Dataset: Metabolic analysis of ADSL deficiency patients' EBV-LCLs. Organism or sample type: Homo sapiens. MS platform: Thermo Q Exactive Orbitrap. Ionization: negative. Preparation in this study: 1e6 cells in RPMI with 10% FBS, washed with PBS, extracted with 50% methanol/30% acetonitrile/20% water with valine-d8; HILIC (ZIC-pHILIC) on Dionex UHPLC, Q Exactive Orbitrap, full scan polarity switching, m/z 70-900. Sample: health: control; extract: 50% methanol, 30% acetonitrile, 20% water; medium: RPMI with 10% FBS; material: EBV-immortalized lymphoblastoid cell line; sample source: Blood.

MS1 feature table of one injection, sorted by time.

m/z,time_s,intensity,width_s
364.874,1154,9.0e4,45
114.938,1154,7.8e4,33
500.815,1154,7.6e4,74
180.958,1155,8.1e4,161
143.916,1156,3.6e5,15
219.185,1156,8.3e4,43
123.946,1158,1.4e5,5
125.900,1160,1.0e5,10
80.012,1161,3.5e5,22
129.092,1164,4.8e5,14
102.056,1166,5.4e5,9
73.030,1166,3.7e5,31
125.900,1166,1.1e5,10
115.040,1168,3.8e5,18
115.004,1170,6.4e4,45
156.943,1172,6.1e5,8
78.919,1172,2.1e5,34
219.186,1172,8.1e4,66
84.009,1173,8.0e5,11
80.917,1173,2.3e5,11
102.056,1174,5.2e5,9
87.009,1174,2.4e5,59
125.900,1174,9.0e4,47
129.092,1175,4.4e5,5
246.930,1178,6.8e4,165
129.092,1180,4.6e5,6
123.946,1180,1.2e5,5
272.884,1180,7.7e4,49
102.056,1183,5.7e5,17
129.092,1187,4.9e5,5
146.966,1188,3.2e5,83
115.040,1189,3.8e5,43
156.943,1191,6.4e5,33
129.092,1193,4.8e5,14
99.009,1197,6.0e4,12
219.167,1200,7.0e4,18
195.906,1201,2.5e5,6
123.946,1201,2.2e5,5
117.929,1201,2.0e5,9
99.926,1201,1.3e5,14
192.911,1201,8.0e4,10
114.934,1201,7.8e4,20
125.900,1202,1.2e5,70
114.938,1202,8.4e4,49
102.056,1205,5.4e5,12
115.004,1205,6.0e4,18
129.092,1207,4.7e5,9
118.009,1213,6.3e4,191
99.009,1214,6.9e4,19
73.030,1215,3.8e5,55
288.887,1215,8.3e4,143
102.056,1216,5.7e5,20
129.092,1218,4.5e5,17
114.938,1218,9.1e4,19
156.943,1220,6.1e5,23
134.986,1220,8.6e4,156
114.952,1220,6.5e4,148
74.994,1223,1.9e5,156
196.936,1223,8.9e4,161
266.929,1223,6.5e4,140
123.946,1224,2.4e5,8
94.964,1224,7.0e4,157
168.961,1228,5.9e4,98
134.961,1229,2.7e5,161
219.167,1229,5.6e4,9
90.028,1230,5.4e4,113
102.056,1232,5.7e5,8
255.901,1233,5.9e4,46
99.009,1233,5.8e4,5
114.938,1235,7.6e4,9
133.014,1235,5.5e4,153
262.908,1237,2.2e5,292
172.970,1237,1.3e5,148
156.943,1238,6.1e5,43
175.061,1238,1.6e5,55
129.092,1239,4.9e5,19
91.040,1241,3.6e5,66
120.972,1241,3.1e5,177
191.056,1242,7.6e4,54
114.938,1242,7.1e4,5
191.020,1244,2.2e5,161
147.030,1244,1.4e5,70
219.167,1246,6.6e4,36
188.093,1247,1.0e5,41
256.891,1247,5.8e4,101
144.975,1248,7.8e5,5
114.938,1249,8.5e4,6
85.030,1251,3.0e5,190
125.900,1251,1.1e5,33
308.883,1252,6.3e4,22
114.938,1255,8.0e4,5
129.092,1260,4.9e5,17
144.976,1261,8.1e5,9
95.980,1261,2.6e5,19
78.919,1261,2.6e5,17
102.056,1262,5.2e5,13
114.938,1262,6.7e4,14
80.917,1264,2.9e5,17
195.906,1264,1.9e5,26
102.056,1266,6.1e5,4
115.040,1266,4.1e5,73
138.020,1267,6.7e5,17
73.030,1267,3.7e5,15
190.016,1267,6.3e4,13
200.986,1269,6.1e4,65
125.900,1270,1.3e5,17
105.936,1274,7.0e5,19
102.056,1275,6.3e5,14
125.900,1275,1.3e5,10
105.936,1280,7.0e5,8
84.009,1281,7.6e5,110
98.025,1281,3.5e5,73
102.056,1284,5.6e5,6
132.868,1284,7.0e4,10
107.934,1286,3.9e5,24
84.009,1289,7.1e5,5
94.993,1289,5.8e5,10
219.165,1289,1.0e5,123
78.919,1290,3.3e5,96
264.909,1290,6.9e4,90
370.873,1292,5.7e4,116
114.936,1293,9.1e4,83
129.092,1294,5.8e5,37
80.917,1295,4.0e5,32
102.056,1299,6.0e5,19
73.030,1304,3.9e5,17
337.906,1304,7.7e4,41
125.900,1306,1.7e5,32
98.025,1307,3.7e5,28
102.056,1308,5.9e5,10
96.970,1309,8.0e5,11
80.917,1309,3.7e5,15
129.092,1311,5.6e5,15
125.900,1314,1.7e5,13
111.009,1314,6.5e4,75
115.040,1316,3.9e5,36
121.030,1317,8.1e5,218
80.917,1317,3.5e5,8
125.900,1320,1.8e5,14
107.934,1322,4.6e5,36
144.975,1323,7.2e5,55
73.030,1323,3.8e5,10
129.092,1325,5.4e5,13
195.906,1325,2.7e5,5
117.929,1325,1.8e5,5
272.884,1325,1.2e5,5
114.934,1325,7.6e4,9
364.874,1325,7.3e4,81
99.926,1325,6.5e4,10
80.917,1326,3.2e5,33
84.009,1327,8.2e5,41
73.030,1327,4.0e5,24
118.918,1327,7.1e4,17
96.970,1330,7.2e5,10
80.012,1330,3.6e5,159
102.056,1331,6.0e5,5
125.900,1337,1.9e5,9
219.210,1339,5.6e4,28
96.970,1340,6.6e5,10
129.092,1340,5.5e5,29
143.916,1340,2.9e5,5
272.884,1340,9.7e4,5
219.167,1341,9.7e4,14
102.056,1346,6.2e5,15
125.900,1346,1.8e5,9
107.934,1350,4.3e5,38
90.971,1351,7.9e5,11
123.902,1351,6.0e5,195
73.030,1351,4.0e5,5
125.900,1351,1.8e5,10
115.040,1356,4.1e5,37
95.980,1356,2.7e5,149
89.025,1359,8.0e5,9
125.900,1363,1.8e5,14
115.040,1364,4.1e5,14
78.919,1364,2.2e5,10
85.030,1365,3.2e5,19
94.993,1365,2.0e5,15
344.878,1365,1.1e5,99
114.936,1365,7.9e4,12
102.056,1367,5.9e5,18
98.025,1367,3.8e5,57
219.167,1367,8.2e4,6
397.860,1367,7.1e4,90
129.092,1368,5.8e5,44
73.030,1368,4.3e5,17
114.936,1372,8.6e4,13
107.934,1373,4.4e5,15
80.917,1373,2.9e5,5
78.919,1376,2.5e5,44
94.993,1377,1.9e5,11
90.971,1382,6.3e5,6
102.056,1382,6.1e5,10
142.051,1382,1.3e5,23
114.936,1387,9.4e4,15
73.030,1390,4.3e5,10
144.975,1391,6.8e5,6
107.934,1391,4.3e5,43
80.965,1391,3.0e5,74
125.900,1391,2.0e5,34
